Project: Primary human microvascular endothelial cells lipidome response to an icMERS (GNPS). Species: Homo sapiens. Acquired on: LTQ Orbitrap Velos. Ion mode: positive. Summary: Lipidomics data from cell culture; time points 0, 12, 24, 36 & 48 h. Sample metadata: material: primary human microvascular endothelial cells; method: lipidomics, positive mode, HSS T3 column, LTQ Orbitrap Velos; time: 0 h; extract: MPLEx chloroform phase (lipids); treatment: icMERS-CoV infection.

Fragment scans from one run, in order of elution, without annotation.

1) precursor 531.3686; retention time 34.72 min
msms <- data.frame(Mz = c(325.3258, 401.2819, 419.3561, 457.2915, 459.3401, 473.4812, 475.3058, 485.4391, 486.4502, 489.5168, 495.6752, 496.4845, 513.3879, 514.3677),
  rel = c(3, 3, 12, 6, 3, 4, 100, 5, 12, 5, 3, 3, 69, 6))

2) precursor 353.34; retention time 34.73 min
msms <- data.frame(Mz = c(95.0848, 97.1005, 109.1006, 111.1162, 123.1162, 125.0956, 125.1321, 137.1317, 149.1318, 151.1475, 191.1788, 317.3188, 335.3299, 353.3350),
  rel = c(21, 30, 63, 33, 38, 26, 15, 17, 46, 27, 25, 18, 22, 100))

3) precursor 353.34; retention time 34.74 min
msms <- data.frame(Mz = c(95.1271, 97.0901, 109.1466, 111.1434, 139.1082, 149.1371, 151.1534, 191.1622, 193.2185, 209.1997, 297.2652, 317.3243, 335.3311, 336.3232),
  rel = c(6, 7, 15, 12, 5, 12, 6, 28, 5, 5, 6, 41, 100, 5))

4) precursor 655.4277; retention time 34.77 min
msms <- data.frame(Mz = c(367.3319, 369.3466, 371.3404, 501.4973, 543.4501, 553.3360, 561.3478, 595.4338, 597.6110, 599.4877, 609.7234, 620.7728, 637.6864, 638.5162),
  rel = c(22, 11, 18, 10, 100, 10, 10, 11, 36, 18, 10, 12, 52, 50))

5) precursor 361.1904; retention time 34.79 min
msms <- data.frame(Mz = c(249.0667, 305.1288, 361.1913),
  rel = c(44, 100, 74))

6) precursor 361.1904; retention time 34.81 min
msms <- data.frame(Mz = c(249.1486, 305.1294, 306.1011),
  rel = c(3, 100, 3))

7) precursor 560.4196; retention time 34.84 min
msms <- data.frame(Mz = c(441.3708, 473.4459, 475.0975, 476.3134, 497.4709, 502.4765, 504.3543, 515.0370, 517.4056, 525.3271, 541.6761, 542.5384, 543.3380, 551.9617),
  rel = c(13, 99, 14, 18, 14, 23, 22, 41, 14, 22, 18, 100, 96, 15))

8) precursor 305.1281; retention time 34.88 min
msms <- data.frame(Mz = c(249.0828, 250.0428, 287.2624),
  rel = c(100, 3, 5))

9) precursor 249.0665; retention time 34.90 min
msms <- data.frame(Mz = c(99.1316, 132.8605, 149.0781, 150.1927, 151.1623, 161.2052, 178.2094, 179.1575, 189.1378, 203.1920, 221.1665, 231.1122, 232.0449, 249.0659),
  rel = c(1, 1, 6, 1, 2, 3, 1, 3, 4, 4, 1, 20, 2, 100))

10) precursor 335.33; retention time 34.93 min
msms <- data.frame(Mz = c(95.0848, 97.0640, 97.1004, 109.1005, 111.1161, 123.1162, 125.0957, 137.1316, 149.1317, 151.1476, 167.1425, 191.1790, 317.3191, 335.3310),
  rel = c(6, 3, 6, 11, 4, 11, 6, 4, 5, 4, 9, 6, 8, 100))

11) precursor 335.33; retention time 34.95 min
msms <- data.frame(Mz = c(97.1188, 109.0543, 111.1050, 123.1369, 125.1042, 137.1265, 149.1453, 167.1150, 177.1776, 191.1635, 205.2339, 233.2111, 277.2752, 317.2999),
  rel = c(10, 14, 9, 11, 8, 10, 9, 26, 11, 33, 7, 10, 9, 100))

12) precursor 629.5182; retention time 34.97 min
msms <- data.frame(Mz = c(363.2726, 364.2796, 431.3349, 461.3328, 475.3975, 487.3967, 500.4046, 517.3951, 543.4590, 557.4760, 614.4968, 629.5201),
  rel = c(2, 1, 23, 3, 8, 3, 1, 42, 9, 1, 2, 100))

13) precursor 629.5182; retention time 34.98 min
msms <- data.frame(Mz = c(364.3459, 431.4166, 461.3646, 475.4937, 487.4717, 517.4640, 543.5395),
  rel = c(3, 19, 5, 3, 7, 100, 14))

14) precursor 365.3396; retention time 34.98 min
msms <- data.frame(Mz = c(95.0848, 97.1005, 109.1006, 113.0591, 123.0798, 123.1163, 127.0748, 137.0956, 137.1319, 151.1474, 155.1062, 165.1630, 347.3291, 365.3393),
  rel = c(54, 30, 85, 100, 38, 98, 30, 38, 84, 71, 38, 37, 42, 80))

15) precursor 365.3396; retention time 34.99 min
msms <- data.frame(Mz = c(169.1526, 183.1784, 197.1640, 211.1878, 225.1544, 239.2025, 253.1949, 267.2291, 281.2458, 291.2942, 295.2867, 309.3079, 319.3247, 347.3787),
  rel = c(11, 11, 14, 13, 22, 20, 16, 20, 29, 12, 15, 15, 30, 100))

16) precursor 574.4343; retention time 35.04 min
msms <- data.frame(Mz = c(227.2332, 255.3166, 444.2904, 461.0665, 473.2973, 515.3195, 516.4120, 517.3806, 529.2869, 530.5138, 539.4202, 555.6227, 556.6193, 557.4471),
  rel = c(16, 20, 11, 17, 29, 20, 22, 14, 88, 11, 24, 29, 100, 57))

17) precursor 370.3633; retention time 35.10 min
msms <- data.frame(Mz = c(123.1596, 314.3018, 323.3737, 334.3645, 335.3595, 352.3477, 353.3617),
  rel = c(3, 2, 3, 7, 9, 100, 10))

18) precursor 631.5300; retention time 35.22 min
msms <- data.frame(Mz = c(364.2790, 431.3339, 432.3372, 433.3413, 475.3970, 476.4021, 477.4039, 517.3939, 518.3992, 519.4019, 544.4622, 545.4661, 616.5062, 631.5279),
  rel = c(1, 1, 4, 3, 2, 6, 3, 1, 10, 13, 1, 2, 1, 100))

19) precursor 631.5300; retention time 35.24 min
msms <- data.frame(Mz = c(431.3765, 432.3939, 433.3971, 462.4341, 475.5094, 476.4546, 477.4447, 488.5119, 489.4674, 517.4839, 518.4962, 519.4706, 544.5134, 545.5381),
  rel = c(6, 17, 11, 3, 3, 8, 5, 5, 6, 17, 100, 98, 10, 14))

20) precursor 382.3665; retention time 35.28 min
msms <- data.frame(Mz = c(282.3539, 298.3566, 312.3699, 322.3683, 323.3782, 324.3554, 326.3294, 327.2359, 337.3672, 340.4193, 354.3912, 355.3493, 364.3974, 365.2787),
  rel = c(7, 4, 4, 8, 14, 7, 2, 5, 6, 8, 100, 3, 75, 14))

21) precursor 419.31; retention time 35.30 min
msms <- data.frame(Mz = c(71.0902, 85.1090, 127.0601, 141.0921, 149.0646, 261.1512, 275.0395, 279.2140, 289.1702, 293.1519, 362.2473, 363.1837, 401.3538, 402.2704),
  rel = c(16, 27, 100, 15, 9, 14, 91, 22, 14, 87, 25, 92, 43, 10))

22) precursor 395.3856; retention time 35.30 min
msms <- data.frame(Mz = c(95.0848, 97.1005, 109.1006, 111.1163, 123.1163, 125.1320, 127.1113, 137.1320, 149.1318, 151.1475, 165.1630, 191.1788, 377.3758, 395.3855),
  rel = c(51, 65, 100, 65, 95, 25, 21, 54, 35, 60, 33, 36, 25, 38))

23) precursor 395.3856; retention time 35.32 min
msms <- data.frame(Mz = c(95.0756, 109.1004, 111.1322, 123.0897, 137.1353, 151.1418, 193.1999, 233.2849, 267.3107, 335.3087, 354.4232, 359.3736, 377.3672, 378.3565),
  rel = c(5, 10, 6, 10, 7, 13, 6, 6, 5, 7, 8, 23, 100, 8))

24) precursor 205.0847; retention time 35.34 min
msms <- data.frame(Mz = c(121.1006, 135.0703, 135.0800, 135.1162, 149.0600, 149.1326, 159.0797, 163.1117, 177.0905, 177.1277, 205.0867),
  rel = c(65, 23, 76, 79, 48, 70, 34, 39, 36, 61, 100))

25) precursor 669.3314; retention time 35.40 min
msms <- data.frame(Mz = c(277.2343, 295.2727, 340.0709, 351.2077, 407.3327, 593.4999, 606.4089, 610.5211, 611.5663, 613.4484, 629.6235, 634.3297, 651.7086, 652.4465),
  rel = c(8, 60, 13, 4, 4, 7, 7, 37, 8, 7, 23, 4, 33, 100))

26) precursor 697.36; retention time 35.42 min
msms <- data.frame(Mz = c(323.3466, 340.0804, 509.5427, 525.6388, 567.5457, 585.4326, 599.5590, 637.7202, 639.6309, 641.6082, 649.4371, 678.9565, 680.1039, 686.1903),
  rel = c(56, 17, 8, 9, 7, 6, 19, 6, 12, 7, 6, 11, 100, 6))

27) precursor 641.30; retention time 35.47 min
msms <- data.frame(Mz = c(255.1096, 339.9304, 353.2569, 363.2832, 540.3437, 551.4156, 555.5626, 578.7352, 581.6329, 583.4761, 585.4595, 609.6122, 623.5903, 624.5048),
  rel = c(11, 20, 13, 7, 8, 8, 7, 7, 14, 7, 10, 8, 54, 100))

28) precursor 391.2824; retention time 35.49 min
msms <- data.frame(Mz = c(71.0543, 113.0959, 148.9984, 167.0114, 260.1658, 261.0779, 279.0827, 279.7095, 333.3528, 373.4294),
  rel = c(15, 32, 99, 21, 3, 15, 100, 2, 2, 8))

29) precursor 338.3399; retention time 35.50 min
msms <- data.frame(Mz = c(97.1013, 149.1186, 170.1772, 184.1772, 198.1481, 212.1819, 226.2164, 240.2614, 254.2513, 268.2676, 282.3488, 303.3095, 321.2924, 338.3415),
  rel = c(2, 3, 3, 3, 4, 4, 4, 5, 5, 4, 4, 51, 100, 13))

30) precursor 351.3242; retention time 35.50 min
msms <- data.frame(Mz = c(95.0849, 97.1005, 109.1007, 111.1163, 113.0591, 123.1164, 137.1320, 151.1476, 165.1268, 165.1633, 179.1787, 183.1375, 333.3138, 351.3209),
  rel = c(70, 42, 97, 36, 27, 88, 100, 52, 31, 32, 29, 64, 66, 76))

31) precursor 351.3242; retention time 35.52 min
msms <- data.frame(Mz = c(151.1490, 165.1653, 183.1579, 197.2354, 207.2346, 211.2370, 225.1538, 239.2127, 249.2531, 267.2233, 281.2645, 305.3398, 315.3116, 333.3272),
  rel = c(7, 9, 9, 7, 13, 6, 10, 9, 10, 18, 9, 10, 13, 100))

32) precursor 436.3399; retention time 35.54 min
msms <- data.frame(Mz = c(378.3774, 380.4472, 389.9778, 391.2848, 400.3043, 418.3786, 419.3619),
  rel = c(3, 3, 3, 100, 2, 20, 43))

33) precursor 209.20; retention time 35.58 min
msms <- data.frame(Mz = c(135.1673, 139.1344, 149.0720, 153.1654, 167.1199, 191.1016),
  rel = c(2, 5, 100, 4, 61, 86))

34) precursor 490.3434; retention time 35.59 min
msms <- data.frame(Mz = c(95.8831, 166.9080, 179.1138, 196.9480, 285.1487, 321.1219, 322.1256, 337.9237, 369.2373, 377.1863, 378.1891, 378.2969, 434.2514, 462.2559),
  rel = c(3, 3, 3, 3, 3, 10, 14, 3, 3, 37, 100, 7, 28, 3))

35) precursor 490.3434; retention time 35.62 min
msms <- data.frame(Mz = c(377.4488, 378.3338, 433.2887, 434.3669, 455.2717, 472.3599, 473.3470),
  rel = c(3, 9, 16, 100, 7, 16, 41))

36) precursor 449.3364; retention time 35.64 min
msms <- data.frame(Mz = c(123.1630, 137.1304, 151.1535, 165.0925, 349.3871, 371.1812, 375.3148, 389.3123, 391.3351, 393.2390, 405.4539, 413.3146, 431.3853, 432.3256),
  rel = c(11, 4, 5, 5, 5, 4, 5, 4, 5, 4, 4, 10, 100, 11))

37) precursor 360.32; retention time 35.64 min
msms <- data.frame(Mz = c(233.2550, 249.0664, 305.1286, 360.3224),
  rel = c(1, 4, 35, 100))

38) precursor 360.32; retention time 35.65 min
msms <- data.frame(Mz = c(249.0556, 305.1531),
  rel = c(4, 100))

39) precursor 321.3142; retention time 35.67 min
msms <- data.frame(Mz = c(95.0848, 97.1005, 109.1006, 111.0797, 111.1162, 121.1006, 123.1163, 135.1162, 137.1319, 149.1319, 163.1475, 265.0613, 303.3034, 321.3130),
  rel = c(23, 25, 20, 7, 15, 12, 14, 13, 6, 9, 6, 9, 24, 100))

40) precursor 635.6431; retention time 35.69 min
msms <- data.frame(Mz = c(90.0913, 99.9081, 155.9327, 184.0732, 185.1550, 220.0264, 223.0366, 351.0628, 407.6981, 467.1962, 523.2580, 553.7884, 579.3198),
  rel = c(4, 3, 5, 9, 4, 5, 4, 4, 5, 10, 100, 4, 47))

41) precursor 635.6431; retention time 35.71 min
msms <- data.frame(Mz = c(338.3712, 523.3793, 524.3503, 575.5977, 577.5645, 579.3901, 580.4468, 590.5496, 600.7982, 617.5691, 618.5203),
  rel = c(100, 9, 3, 4, 4, 53, 16, 2, 3, 11, 16))

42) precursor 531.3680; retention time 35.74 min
msms <- data.frame(Mz = c(277.0865, 418.4215, 419.2432, 457.3398, 473.3187, 474.3249, 475.2566, 475.9006, 485.4460, 486.3482, 496.5004, 501.4985, 513.3758, 514.3188),
  rel = c(5, 8, 10, 14, 18, 21, 91, 6, 6, 24, 11, 5, 100, 13))

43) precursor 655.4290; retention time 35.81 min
msms <- data.frame(Mz = c(333.4058, 367.4215, 369.3994, 517.0399, 529.4717, 543.4536, 567.3718, 581.5613, 597.6351, 599.4298, 610.6019, 637.5917, 638.3990, 646.5945),
  rel = c(8, 12, 14, 9, 16, 100, 10, 11, 21, 36, 10, 39, 16, 8))

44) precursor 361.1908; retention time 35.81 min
msms <- data.frame(Mz = c(249.0668, 250.0699, 305.1290, 306.1325, 361.1914),
  rel = c(28, 14, 92, 73, 100))

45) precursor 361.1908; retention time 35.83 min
msms <- data.frame(Mz = c(305.1252, 306.1378, 307.2196, 345.2535),
  rel = c(43, 100, 4, 6))

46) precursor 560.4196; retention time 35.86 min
msms <- data.frame(Mz = c(472.7575, 473.4339, 476.3352, 483.3267, 497.3114, 502.4826, 503.4356, 504.4072, 514.2909, 515.3907, 525.3225, 541.6441, 542.5182, 543.3698),
  rel = c(26, 100, 8, 8, 22, 15, 21, 26, 9, 30, 27, 28, 78, 60))

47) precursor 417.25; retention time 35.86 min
msms <- data.frame(Mz = c(305.1287, 361.1912, 417.2536),
  rel = c(16, 100, 16))

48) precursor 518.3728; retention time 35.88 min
msms <- data.frame(Mz = c(305.1282, 361.1911, 417.2538, 431.3347, 432.3378, 473.3156),
  rel = c(3, 78, 100, 2, 10, 42))

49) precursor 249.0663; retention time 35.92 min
msms <- data.frame(Mz = c(132.1053, 136.1642, 153.0853, 169.1193, 173.1590, 175.1545, 187.1273, 189.1306, 191.1378, 193.1942, 207.2573, 213.0914, 231.1946, 232.2207),
  rel = c(18, 3, 13, 4, 10, 15, 7, 19, 21, 25, 10, 4, 100, 9))

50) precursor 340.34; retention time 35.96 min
msms <- data.frame(Mz = c(199.1980, 200.1929, 227.2877, 242.3049, 255.2858, 256.2364, 270.3033, 284.3306, 296.3623, 303.3538, 304.3477, 305.3610, 322.3316, 323.3758),
  rel = c(3, 3, 3, 4, 3, 4, 3, 5, 25, 4, 4, 45, 11, 100))

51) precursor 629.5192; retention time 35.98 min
msms <- data.frame(Mz = c(363.2731, 364.2809, 431.3352, 461.3330, 475.3979, 487.3974, 500.4057, 517.3956, 543.4596, 555.4595, 556.4670, 557.4751, 614.4976, 629.5207),
  rel = c(2, 1, 23, 3, 7, 3, 1, 42, 9, 1, 1, 1, 2, 100))

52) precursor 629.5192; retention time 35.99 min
msms <- data.frame(Mz = c(364.3409, 431.3921, 461.3964, 475.4183, 487.4552, 517.4123, 518.0624, 543.5259, 599.5933),
  rel = c(3, 19, 5, 3, 8, 100, 4, 15, 2))

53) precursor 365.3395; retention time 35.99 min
msms <- data.frame(Mz = c(95.0848, 109.1006, 111.1162, 113.0591, 123.0800, 123.1163, 127.0749, 137.0956, 137.1320, 151.1476, 155.1060, 165.1632, 347.3293, 365.3396),
  rel = c(58, 84, 32, 100, 41, 91, 32, 44, 90, 72, 46, 37, 40, 74))

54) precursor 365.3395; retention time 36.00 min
msms <- data.frame(Mz = c(151.1358, 183.1175, 197.2242, 211.1370, 225.1503, 239.1675, 253.1844, 267.1675, 281.2487, 291.2802, 295.2513, 309.2911, 319.3423, 347.3145),
  rel = c(10, 10, 15, 17, 19, 20, 17, 18, 23, 11, 17, 15, 25, 100))

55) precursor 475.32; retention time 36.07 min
msms <- data.frame(Mz = c(362.2451, 363.2655, 417.3417, 418.3128, 419.2833, 457.4434),
  rel = c(4, 11, 3, 31, 100, 4))

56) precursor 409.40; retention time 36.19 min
msms <- data.frame(Mz = c(95.1315, 97.1270, 109.1474, 123.1519, 125.0550, 137.1736, 165.2061, 179.2005, 191.1458, 193.1567, 249.3044, 373.4006, 391.3571, 392.3266),
  rel = c(7, 7, 12, 14, 8, 7, 9, 7, 6, 11, 6, 18, 100, 9))

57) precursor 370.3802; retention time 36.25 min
msms <- data.frame(Mz = c(296.3331, 314.3188, 317.2845, 324.3600, 325.3383, 334.3792, 335.3469, 340.4100, 342.3916, 352.3779, 353.3847),
  rel = c(4, 48, 2, 3, 5, 9, 13, 3, 4, 100, 13))

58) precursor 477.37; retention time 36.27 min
msms <- data.frame(Mz = c(109.1146, 123.1373, 137.0768, 151.1808, 193.2099, 293.2690, 349.3505, 419.3023, 420.3401, 421.2842, 441.5094, 458.4363, 459.4286, 460.4003),
  rel = c(8, 5, 6, 13, 6, 4, 4, 5, 7, 16, 10, 4, 100, 15))

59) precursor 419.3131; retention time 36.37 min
msms <- data.frame(Mz = c(71.0601, 85.0778, 113.0793, 127.0620, 141.1039, 149.0417, 261.0650, 274.2720, 275.1282, 279.2005, 289.0414, 293.1115, 363.1911, 401.3076),
  rel = c(11, 31, 9, 88, 12, 4, 13, 8, 100, 6, 16, 24, 12, 6))

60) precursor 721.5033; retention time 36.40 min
msms <- data.frame(Mz = c(359.2643, 409.4315, 533.4788, 605.6378, 606.7174, 609.4256, 661.6141, 662.8864, 663.5876, 676.7653, 677.7688, 686.6575, 703.5404, 704.7001),
  rel = c(27, 31, 41, 34, 35, 27, 84, 27, 87, 26, 34, 35, 100, 77))

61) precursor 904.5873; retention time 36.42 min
msms <- data.frame(Mz = c(287.0172, 311.2841, 645.3883, 664.3560, 738.3691, 817.5650, 818.5604, 819.5468, 828.6359, 829.7192, 844.7457, 869.5291, 886.6927, 887.8483),
  rel = c(33, 14, 25, 14, 15, 100, 42, 16, 16, 15, 14, 15, 56, 79))

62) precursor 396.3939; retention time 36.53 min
msms <- data.frame(Mz = c(151.1837, 191.1638, 284.3109, 323.3751, 327.2608, 337.3492, 338.4132, 350.3944, 351.4210, 354.3847, 368.4443, 369.3423, 378.4162, 379.3099),
  rel = c(6, 6, 9, 11, 19, 6, 9, 10, 8, 40, 23, 6, 100, 20))

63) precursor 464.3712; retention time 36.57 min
msms <- data.frame(Mz = c(419.3461, 446.4173, 447.4495),
  rel = c(100, 12, 13))

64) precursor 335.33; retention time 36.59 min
msms <- data.frame(Mz = c(71.0776, 121.0911, 123.1386, 137.1228, 149.1505, 165.2123, 167.1263, 179.2229, 191.2292, 205.2586, 209.2442, 247.2650, 277.3479, 317.3253),
  rel = c(5, 6, 20, 10, 15, 6, 31, 10, 34, 9, 7, 6, 12, 100))

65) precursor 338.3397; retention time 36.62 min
msms <- data.frame(Mz = c(111.0755, 135.1411, 149.1750, 156.2053, 163.1327, 170.1539, 198.1870, 212.1460, 226.2013, 240.2514, 254.2404, 268.2434, 303.3198, 321.3358),
  rel = c(2, 2, 3, 2, 2, 3, 4, 4, 5, 5, 5, 4, 47, 100))

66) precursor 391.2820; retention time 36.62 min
msms <- data.frame(Mz = c(71.0878, 113.1296, 149.0320, 167.0404, 261.0253, 279.1489, 373.3464),
  rel = c(14, 32, 100, 20, 15, 96, 12))

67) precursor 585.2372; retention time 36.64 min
msms <- data.frame(Mz = c(211.1528, 339.9734, 441.3372, 475.2755, 529.3962, 566.3494, 567.6355, 568.2836),
  rel = c(25, 15, 4, 4, 6, 4, 34, 100))

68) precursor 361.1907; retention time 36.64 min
msms <- data.frame(Mz = c(249.0665, 305.1286, 361.1910),
  rel = c(21, 83, 100))

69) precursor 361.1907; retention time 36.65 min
msms <- data.frame(Mz = c(175.1131, 249.1337, 305.1188, 305.8892, 343.3794),
  rel = c(2, 4, 100, 5, 2))

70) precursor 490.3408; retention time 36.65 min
msms <- data.frame(Mz = c(99.0436, 109.1008, 134.9424, 137.0962, 229.1445, 265.0600, 266.0641, 321.1236, 322.1270, 375.4341, 377.1862, 378.1891, 378.2746, 434.2490),
  rel = c(5, 5, 3, 4, 3, 7, 6, 34, 40, 3, 39, 100, 4, 7))

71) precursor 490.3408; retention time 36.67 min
msms <- data.frame(Mz = c(123.1090, 377.3289, 378.2518, 430.3832, 433.1775, 434.2292, 434.8448, 445.3946, 454.3380, 455.3222, 472.4390, 473.3051),
  rel = c(2, 3, 9, 2, 25, 100, 2, 2, 2, 3, 26, 21))

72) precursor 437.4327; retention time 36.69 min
msms <- data.frame(Mz = c(95.0584, 109.0695, 111.1026, 123.0815, 125.1505, 137.0870, 151.1362, 165.1252, 179.1465, 191.1693, 193.2087, 392.2897, 401.4026, 419.3994),
  rel = c(22, 44, 33, 34, 28, 34, 66, 34, 19, 25, 50, 42, 32, 100))

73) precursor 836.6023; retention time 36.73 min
msms <- data.frame(Mz = c(199.1235, 227.1758, 227.7939, 255.2004, 283.2166, 487.4103, 531.4094, 651.5939, 749.6876, 819.0056, 819.6862),
  rel = c(3, 100, 3, 5, 3, 5, 2, 69, 3, 3, 25))

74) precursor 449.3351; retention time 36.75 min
msms <- data.frame(Mz = c(123.1280, 179.2219, 181.1772, 291.2736, 309.2398, 375.3073, 379.3726, 389.4121, 391.4233, 393.3510, 407.3425, 413.4822, 431.3662, 432.4251),
  rel = c(6, 4, 3, 5, 4, 4, 3, 8, 5, 5, 4, 13, 100, 10))

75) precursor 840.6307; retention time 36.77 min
msms <- data.frame(Mz = c(227.1370, 255.2726, 271.2155, 359.2505, 655.6086, 822.6364, 823.6320),
  rel = c(100, 3, 4, 4, 31, 5, 6))

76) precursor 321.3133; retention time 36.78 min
msms <- data.frame(Mz = c(95.0849, 97.1006, 109.1007, 111.0800, 111.1163, 121.1006, 123.1164, 135.1164, 137.1320, 149.1320, 163.1474, 265.0615, 303.3036, 321.3136),
  rel = c(13, 15, 13, 4, 10, 6, 9, 8, 4, 6, 3, 5, 20, 100))

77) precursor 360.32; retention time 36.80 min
msms <- data.frame(Mz = c(249.0665, 305.1288, 360.3232),
  rel = c(33, 100, 41))

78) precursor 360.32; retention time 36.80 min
msms <- data.frame(Mz = c(249.1437, 305.1191),
  rel = c(3, 100))

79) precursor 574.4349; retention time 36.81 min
msms <- data.frame(Mz = c(96.0820, 102.1271, 109.0999, 122.9303, 133.0847, 199.1697, 227.1997, 228.2033, 255.2310, 256.2342, 257.2367, 440.1044, 515.3429, 556.4595),
  rel = c(3, 100, 3, 3, 6, 4, 82, 33, 78, 32, 4, 3, 5, 3))

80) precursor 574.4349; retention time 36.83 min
msms <- data.frame(Mz = c(227.1949, 228.2910, 255.2130, 256.2846, 292.2398, 515.5533, 516.5511, 517.4504, 519.0773, 529.4404, 555.5172, 556.4803, 557.4645, 565.4344),
  rel = c(81, 26, 100, 37, 12, 19, 14, 13, 20, 25, 15, 63, 44, 43))

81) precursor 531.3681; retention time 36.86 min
msms <- data.frame(Mz = c(341.3969, 403.2043, 405.0790, 457.4699, 459.3547, 471.3809, 473.3592, 475.3594, 486.4370, 489.4955, 495.4517, 503.5533, 513.4463, 514.4413),
  rel = c(5, 6, 5, 8, 5, 11, 11, 54, 20, 5, 6, 8, 100, 8))

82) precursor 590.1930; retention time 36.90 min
msms <- data.frame(Mz = c(447.3493, 449.2872, 515.4272, 529.4238, 530.5597, 531.6196, 534.4286, 544.7213, 545.4318, 555.4205, 571.5685, 572.5515, 573.4310, 582.2313),
  rel = c(8, 9, 7, 10, 16, 8, 13, 8, 40, 9, 24, 69, 100, 9))

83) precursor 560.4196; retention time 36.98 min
msms <- data.frame(Mz = c(430.4360, 472.7266, 473.3502, 475.7138, 476.4337, 500.4020, 504.3600, 514.6171, 515.4305, 517.3716, 525.3130, 541.8561, 542.5318, 543.3794),
  rel = c(9, 17, 100, 9, 30, 11, 11, 12, 38, 8, 13, 22, 56, 53))

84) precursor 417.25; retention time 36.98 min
msms <- data.frame(Mz = c(305.1288, 361.1911, 417.2537),
  rel = c(16, 100, 16))

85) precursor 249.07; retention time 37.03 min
msms <- data.frame(Mz = c(123.1341, 137.1342, 151.1698, 161.1633, 165.2160, 171.1212, 175.1715, 176.1743, 179.0882, 189.1106, 193.0632, 203.2148, 221.2701, 231.1537),
  rel = c(10, 20, 10, 9, 11, 9, 20, 8, 21, 22, 17, 10, 7, 100))

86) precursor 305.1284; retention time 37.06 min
msms <- data.frame(Mz = c(249.0725, 250.1400, 287.3335),
  rel = c(100, 3, 7))

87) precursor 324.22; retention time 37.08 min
msms <- data.frame(Mz = c(85.1078, 125.1539, 137.1387, 198.1617, 268.3293, 279.1884, 289.3165, 305.3316, 307.3284),
  rel = c(3, 4, 2, 2, 6, 100, 3, 3, 7))

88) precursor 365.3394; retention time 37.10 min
msms <- data.frame(Mz = c(95.0848, 109.1006, 113.0591, 123.0799, 123.1163, 127.0748, 137.0954, 137.1319, 151.1475, 155.1061, 165.1631, 179.1421, 347.3297, 365.3390),
  rel = c(47, 79, 100, 32, 86, 30, 37, 72, 63, 46, 28, 28, 34, 64))

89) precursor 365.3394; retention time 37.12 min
msms <- data.frame(Mz = c(137.1523, 169.0556, 197.1172, 211.1768, 225.1572, 239.2029, 253.1927, 267.2141, 281.2042, 291.3059, 295.2433, 309.2713, 319.3401, 347.3380),
  rel = c(11, 12, 15, 16, 20, 23, 17, 21, 30, 14, 18, 16, 35, 100))

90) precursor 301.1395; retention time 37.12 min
msms <- data.frame(Mz = c(114.0244, 121.0973, 144.0067, 191.1696, 240.2312, 240.9964, 245.0789, 272.2574, 273.2608, 282.3150, 301.1396),
  rel = c(1, 1, 1, 1, 3, 1, 1, 8, 4, 2, 100))

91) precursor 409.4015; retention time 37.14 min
msms <- data.frame(Mz = c(95.0849, 97.1005, 109.1006, 111.1163, 123.1163, 125.1319, 127.1108, 137.1319, 149.1317, 151.1475, 165.1630, 177.1633, 191.1783, 391.3938),
  rel = c(49, 51, 100, 57, 90, 29, 11, 50, 12, 56, 27, 10, 16, 11))
